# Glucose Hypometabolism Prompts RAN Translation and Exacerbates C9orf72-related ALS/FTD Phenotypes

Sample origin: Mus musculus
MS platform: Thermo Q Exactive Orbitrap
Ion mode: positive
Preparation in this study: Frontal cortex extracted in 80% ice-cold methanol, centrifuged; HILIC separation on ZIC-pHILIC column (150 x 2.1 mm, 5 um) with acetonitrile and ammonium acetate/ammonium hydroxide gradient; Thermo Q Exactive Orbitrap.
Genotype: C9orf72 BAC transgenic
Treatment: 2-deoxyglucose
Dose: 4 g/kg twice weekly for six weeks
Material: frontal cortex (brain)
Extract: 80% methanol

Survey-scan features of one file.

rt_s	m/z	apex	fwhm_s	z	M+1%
698	277.115	3.8e5	11	-	-
698	151.086	1.6e5	23	-	-
698	134.037	1.5e5	14	-	-
698	134.053	9.3e4	11	-	-
698	137.065	7.2e4	325	-	-
698	122.060	6.6e4	22	-	-
698	112.075	6.0e4	13	-	-
698	300.118	4.5e4	11	-	-
698	213.159	4.4e4	9	-	-
698	234.168	3.8e4	11	-	-
699	168.065	1.6e5	14	-	-
699	308.108	1.3e5	12	-	-
699	84.080	1.1e5	13	-	-
699	487.205	1.0e5	13	-	-
699	147.082	9.0e4	25	-	-
699	198.096	9.0e4	14	-	-
699	213.086	7.4e4	13	-	-
699	323.001	7.3e4	9	-	-
699	120.080	6.9e4	23	-	-
699	134.071	5.2e4	20	-	-
699	442.157	5.1e4	12	-	-
700	241.030	4.7e5	14	-	-
700	285.118	3.9e5	13	-	-
700	297.033	3.4e5	8	-	-
700	234.146	3.2e5	11	-	-
700	111.055	2.4e5	436	-	-
700	159.112	2.0e5	44	-	-
700	288.118	1.5e5	13	-	-
700	444.236	1.3e5	16	-	-
700	242.063	9.5e4	6	-	-
700	244.057	8.4e4	10	-	-
700	172.169	7.6e4	364	-	-
700	271.075	7.5e4	7	-	-
700	120.055	6.6e4	45	-	-
700	112.112	6.5e4	14	-	-
700	198.168	5.9e4	28	-	-
700	331.001	5.6e4	18	-	-
700	243.026	5.6e4	8	-	-
700	442.183	5.2e4	14	-	-
701	422.104	2.3e5	8	-	-
701	322.105	1.2e5	10	-	-
701	283.123	8.8e4	11	-	-
701	169.079	8.3e4	355	-	-
701	147.070	7.6e4	8	-	-
701	276.142	7.1e4	9	-	-
701	203.052	6.9e4	8	-	-
701	348.999	6.9e4	25	-	-
701	333.139	6.6e4	18	-	-
701	244.078	6.4e4	6	-	-
701	366.112	5.5e4	7	-	-
701	127.050	5.5e4	362	-	-
701	161.117	5.1e4	7	-	-
701	210.169	4.7e4	19	-	-
701	174.112	4.4e4	23	-	-
701	133.075	4.0e4	11	-	-
702	112.999	1.4e5	12	-	-
702	255.057	1.4e5	10	-	-
702	304.149	1.3e5	10	-	-
702	438.052	9.9e4	6	-	-
702	154.026	8.3e4	10	-	-
702	190.976	7.3e4	12	-	-
702	89.071	7.1e4	29	-	-
702	174.148	4.1e4	15	-	-
703	219.133	6.2e5	11	1	11
703	276.154	5.8e5	11	1	15
703	280.102	4.0e5	36	1	11
703	233.076	3.0e5	12	-	-
703	261.107	1.6e5	8	-	-
703	323.108	1.4e5	8	-	-
703	163.053	1.1e5	63	-	-
703	177.061	7.9e4	12	-	-
703	270.155	7.7e4	26	-	-
703	147.112	7.4e4	14	-	-
703	337.123	5.8e4	10	-	-
703	94.052	5.7e4	35	-	-
703	97.039	5.5e4	103	-	-
703	199.043	4.3e4	6	-	-
703	175.118	3.6e4	16	-	-
705	416.070	6.1e5	8	1	9
705	172.060	3.1e5	13	-	-
705	470.142	1.7e5	28	-	-
705	167.081	1.6e5	67	-	-
705	247.139	1.2e5	10	-	-
705	557.089	1.1e5	8	-	-
705	155.117	8.0e4	362	-	-
705	188.055	7.8e4	7	-	-
705	173.128	6.7e4	32	-	-
705	261.193	6.0e4	14	-	-
705	145.097	5.9e4	60	-	-
705	285.068	5.6e4	7	-	-
705	249.143	5.0e4	13	-	-
706	219.097	4.4e5	13	-	-
706	519.177	1.8e5	35	-	-
706	249.107	1.6e5	12	-	-
706	313.113	1.2e5	11	-	-
706	295.149	8.5e4	16	-	-
706	449.108	8.4e4	15	-	-
706	142.049	7.3e4	18	-	-
706	159.076	4.6e4	22	-	-
706	261.155	4.0e4	10	-	-
